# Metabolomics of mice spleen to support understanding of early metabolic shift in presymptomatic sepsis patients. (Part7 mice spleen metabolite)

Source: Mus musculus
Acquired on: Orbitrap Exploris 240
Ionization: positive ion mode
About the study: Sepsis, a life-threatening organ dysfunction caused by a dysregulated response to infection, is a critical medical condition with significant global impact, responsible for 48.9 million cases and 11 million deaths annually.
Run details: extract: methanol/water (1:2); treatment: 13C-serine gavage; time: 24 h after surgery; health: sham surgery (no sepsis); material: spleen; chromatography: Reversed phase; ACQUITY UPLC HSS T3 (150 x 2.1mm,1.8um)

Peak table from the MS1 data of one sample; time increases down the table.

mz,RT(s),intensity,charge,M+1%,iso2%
281.174,472,1.8e5,-,-,-
226.141,473,1.6e5,-,-,-
174.992,473,1.5e6,-,-,-
534.254,473,1.1e6,-,-,-
348.990,473,6.7e5,-,-,-
350.987,473,6.1e5,-,-,-
98.984,473,6.0e5,-,-,-
254.994,473,4.8e5,-,-,-
176.989,473,4.6e5,-,-,-
268.238,473,2.3e5,-,-,-
392.228,474,5.0e5,-,-,-
831.038,474,4.8e5,-,-,-
244.206,474,4.6e5,-,-,-
831.239,474,3.5e5,-,-,-
831.337,474,3.2e5,-,-,-
923.598,474,2.3e5,-,-,-
831.140,474,2.1e5,-,-,-
227.127,474,1.4e5,-,-,-
376.260,475,1.7e6,-,-,-
207.174,475,1.7e5,-,-,-
923.487,475,1.7e5,-,-,-
253.143,475,1.6e5,-,-,-
308.186,475,3.8e5,-,-,-
179.143,475,1.9e5,-,-,-
221.154,475,1.4e5,-,-,-
202.180,476,7.0e5,-,-,-
197.154,476,3.0e5,-,-,-
210.185,476,2.2e5,-,-,-
242.211,477,4.7e5,-,-,-
620.291,477,7.7e5,-,-,-
369.384,477,2.8e5,-,-,-
225.149,478,1.5e6,-,-,-
396.274,478,3.2e5,-,-,-
163.075,478,1.6e5,-,-,-
183.174,478,1.6e5,-,-,-
221.117,478,1.4e5,-,-,-
81.070,479,1.5e6,-,-,-
139.148,479,1.4e6,-,-,-
309.204,479,5.5e5,-,-,-
97.101,479,5.0e5,-,-,-
277.179,479,3.7e5,-,-,-
187.148,479,3.6e5,-,-,-
135.080,479,2.1e5,-,-,-
179.107,479,1.6e5,-,-,-
427.317,479,3.6e5,-,-,-
223.169,479,3.0e5,-,-,-
205.159,479,2.4e5,-,-,-
240.196,480,2.1e5,-,-,-
209.154,480,1.5e6,-,-,-
225.196,480,1.3e6,-,-,-
228.269,480,7.5e5,-,-,-
339.214,480,2.8e5,-,-,-
267.195,480,2.5e5,-,-,-
307.188,480,2.4e5,-,-,-
241.143,480,1.9e5,-,-,-
139.112,480,1.4e5,-,-,-
490.265,481,4.1e5,-,-,-
285.206,481,3.0e5,-,-,-
213.185,481,2.3e5,-,-,-
281.211,481,1.5e5,-,-,-
361.327,482,6.8e5,-,-,-
295.190,482,5.3e5,-,-,-
318.281,482,4.8e5,-,-,-
446.239,482,3.4e5,-,-,-
355.246,482,3.3e5,-,-,-
297.242,482,2.4e5,-,-,-
279.232,482,1.9e5,-,-,-
287.233,482,1.8e5,-,-,-
299.062,482,1.8e5,-,-,-
301.141,482,1.5e5,-,-,-
376.298,482,6.3e5,1,27,-
198.185,482,4.7e5,-,-,-
340.348,482,2.8e5,-,-,-
238.141,482,2.0e5,-,-,-
539.229,482,1.8e5,-,-,-
288.290,484,8.8e5,1,21,-
227.201,484,7.3e5,-,-,-
384.275,484,3.1e5,-,-,-
210.185,484,2.9e5,-,-,-
173.078,484,1.6e5,-,-,-
302.269,484,1.2e6,-,-,-
184.170,484,3.8e5,-,-,-
119.086,484,3.6e5,-,-,-
437.194,484,3.5e5,-,-,-
319.175,484,3.2e5,-,-,-
115.112,484,2.4e5,-,-,-
648.149,484,2.4e5,-,-,-
632.172,484,1.5e5,-,-,-
249.206,485,1.7e6,1,16,-
684.164,485,1.5e6,1,50,-
359.316,485,6.1e5,-,-,-
173.154,485,3.5e5,-,-,-
341.305,485,3.4e5,-,-,-
271.188,485,3.1e5,-,-,-
381.298,486,1.1e6,1,26,-
219.138,486,5.1e5,-,-,-
254.211,486,4.7e5,-,-,-
620.363,486,4.3e5,-,-,-
272.222,486,3.2e5,-,-,-
230.248,486,7.9e5,-,-,-
225.091,486,2.3e5,-,-,-
267.157,486,1.4e5,-,-,-
214.253,487,4.5e5,-,-,-
283.188,487,3.0e5,-,-,-
189.112,488,8.1e5,-,-,-
129.055,488,7.6e5,-,-,-
253.180,488,4.6e5,-,-,-
143.070,488,4.2e5,-,-,-
331.217,488,3.1e5,-,-,-
111.044,488,2.9e5,-,-,-
226.217,488,1.5e5,-,-,-
209.154,488,1.5e6,1,14,-
249.146,488,7.7e5,-,-,-
706.328,488,4.1e5,-,-,-
177.127,488,3.3e5,-,-,-
200.237,488,2.8e5,-,-,-
253.141,488,2.8e5,-,-,-
149.132,488,2.4e5,-,-,-
278.209,489,1.4e6,1,14,-
221.117,489,1.2e6,-,-,-
277.180,489,1.0e6,1,18,-
310.235,489,7.3e5,-,-,-
153.127,489,3.9e5,-,-,-
135.117,489,3.6e5,-,-,-
149.060,489,2.9e5,-,-,-
219.174,489,2.5e5,-,-,-
149.096,489,2.0e5,-,-,-
294.183,489,1.9e5,-,-,-
290.269,490,1.1e6,-,-,-
135.080,490,3.6e5,-,-,-
294.206,490,3.3e5,-,-,-
239.201,490,2.2e5,-,-,-
387.193,490,3.0e5,-,-,-
182.009,490,2.3e5,-,-,-
252.172,492,3.2e5,-,-,-
347.125,493,1.3e6,1,21,-
311.128,493,5.3e5,-,-,-
223.075,493,3.0e5,-,-,-
356.185,493,2.5e5,-,-,-
358.222,493,2.1e5,-,-,-
451.353,493,2.1e5,-,-,-
363.099,493,1.8e5,-,-,-
217.162,493,1.7e5,-,-,-
230.248,494,4.1e5,-,-,-
327.217,494,2.2e5,-,-,-
194.115,494,2.1e5,-,-,-
177.055,494,8.4e5,-,-,-
251.128,494,5.0e5,-,-,-
163.039,494,4.8e5,-,-,-
129.127,494,3.5e5,-,-,-
711.942,494,2.0e5,-,-,-
150.027,494,1.8e5,-,-,-
239.162,495,9.5e5,-,-,-
667.915,495,4.7e5,-,-,-
601.374,496,1.4e6,-,-,-
111.117,496,8.9e5,-,-,-
304.300,496,7.7e5,-,-,-
263.081,496,5.1e5,-,-,-
558.351,496,4.6e5,-,-,-
342.170,496,2.7e5,-,-,-
99.008,496,2.4e5,-,-,-
245.100,496,1.9e5,-,-,-
233.060,496,1.6e5,-,-,-
297.083,496,1.7e6,-,-,-
535.335,496,1.6e6,2,55,-
513.322,496,1.4e6,2,58,-
337.075,496,5.8e5,-,-,-
229.143,496,5.8e5,-,-,-
224.062,496,4.7e5,-,-,-
225.061,496,4.3e5,-,-,-
332.120,496,3.9e5,-,-,-
298.082,496,3.3e5,-,-,-
343.209,496,2.3e5,-,-,-
243.195,496,2.3e5,-,-,-
296.220,496,1.5e5,-,-,-
200.173,496,1.4e5,-,-,-
288.290,497,1.7e6,1,20,-
491.811,497,7.5e5,-,-,-
315.093,497,6.6e5,-,-,-
469.798,497,5.7e5,-,-,-
430.888,497,4.9e5,-,-,-
299.062,497,4.6e5,-,-,-
788.479,497,4.4e5,-,-,-
432.885,497,4.4e5,-,-,-
447.784,497,4.2e5,-,-,-
452.870,497,2.8e5,-,-,-
428.891,497,2.7e5,-,-,-
290.209,497,2.3e5,-,-,-
454.867,497,2.2e5,-,-,-
268.227,498,6.9e5,-,-,-
744.453,498,5.0e5,-,-,-
656.400,498,4.8e5,-,-,-
612.374,498,3.5e5,-,-,-
225.185,498,1.6e5,-,-,-
337.271,498,3.8e5,-,-,-
733.453,498,1.5e5,-,-,-
667.414,499,7.9e5,2,78,-
325.201,499,5.5e5,-,-,-
689.427,499,5.5e5,2,79,-
711.440,499,3.5e5,-,-,-
